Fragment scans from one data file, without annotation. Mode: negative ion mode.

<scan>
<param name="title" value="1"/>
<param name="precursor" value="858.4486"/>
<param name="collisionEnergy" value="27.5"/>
<m_z>61.9883</m_z>
<abundance>100</abundance>
</scan>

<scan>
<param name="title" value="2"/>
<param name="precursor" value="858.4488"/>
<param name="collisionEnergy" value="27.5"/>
<m_z>61.9883</m_z>
<abundance>100</abundance>
</scan>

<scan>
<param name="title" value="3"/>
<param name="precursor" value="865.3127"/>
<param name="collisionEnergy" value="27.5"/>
<m_z>61.9883 71.0138 73.0294 85.0295 89.0246 101.0243 103.0402 125.0242 132.0215 133.0295 135.0452 161.0243 162.0277 173.0608 179.0349 187.0763 201.0557 202.0634 231.1025 249.1135 703.2807 865.3126</m_z>
<abundance>3 8 3 3 3 4 2 3 3 51 12 100 4 2 7 8 3 10 7 3 8 53</abundance>
</scan>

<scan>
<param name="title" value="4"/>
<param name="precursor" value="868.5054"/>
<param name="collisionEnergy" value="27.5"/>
<m_z>61.9883</m_z>
<abundance>100</abundance>
</scan>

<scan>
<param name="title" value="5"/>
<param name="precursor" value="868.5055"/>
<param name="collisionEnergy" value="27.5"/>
<m_z>61.9883</m_z>
<abundance>100</abundance>
</scan>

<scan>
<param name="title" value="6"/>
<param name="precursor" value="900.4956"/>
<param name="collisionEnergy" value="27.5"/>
<m_z>79.9956 89.8832 585.1093 633.2853</m_z>
<abundance>83 75 96 100</abundance>
</scan>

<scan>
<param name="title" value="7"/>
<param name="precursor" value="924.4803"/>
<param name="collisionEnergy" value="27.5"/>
<m_z>69.7193 98.1993 197.3856 202.2437 309.1482 458.8020</m_z>
<abundance>100 37 18 20 23 22</abundance>
</scan>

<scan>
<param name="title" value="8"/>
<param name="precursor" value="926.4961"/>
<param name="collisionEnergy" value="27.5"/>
<m_z>71.0135 73.8748 81.9494 81.9760 175.8801 182.9811 190.0797 209.1190 210.1205 229.2207 255.2337 397.1353 573.3389 617.3832 618.4029</m_z>
<abundance>32 34 33 27 36 36 38 85 78 39 63 58 39 100 39</abundance>
</scan>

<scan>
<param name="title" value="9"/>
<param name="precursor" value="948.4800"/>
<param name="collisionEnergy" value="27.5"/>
<m_z>209.1180 210.1216 211.1239 277.2180 471.3464 472.3510 473.3519 474.3548 815.6879</m_z>
<abundance>100 45 27 39 90 56 46 40 24</abundance>
</scan>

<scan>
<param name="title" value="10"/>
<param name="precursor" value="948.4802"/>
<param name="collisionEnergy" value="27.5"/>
<m_z>89.0243 91.9371 209.1178 397.1331 471.3464 472.3477 473.3549 474.3565 475.3615 776.9390</m_z>
<abundance>34 25 100 53 66 59 45 35 30 26</abundance>
</scan>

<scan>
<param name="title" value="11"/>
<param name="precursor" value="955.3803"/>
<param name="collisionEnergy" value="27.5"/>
<m_z>71.0138 187.1338 188.1372 201.1494 229.1441 357.1338</m_z>
<abundance>2 100 4 5 2 3</abundance>
</scan>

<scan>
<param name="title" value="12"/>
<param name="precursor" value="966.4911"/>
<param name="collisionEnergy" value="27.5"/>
<m_z>121.0292 133.0302 139.0909 161.0240 221.1485 340.8569 400.9984 453.3343 471.3465 472.3524</m_z>
<abundance>24 31 26 61 25 24 26 50 100 39</abundance>
</scan>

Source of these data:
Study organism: Forsythia viridissima
Instrument: Q Exactive
Data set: Reference metabolome of Forsythia viridissima, several tissues, redundant spectra removed
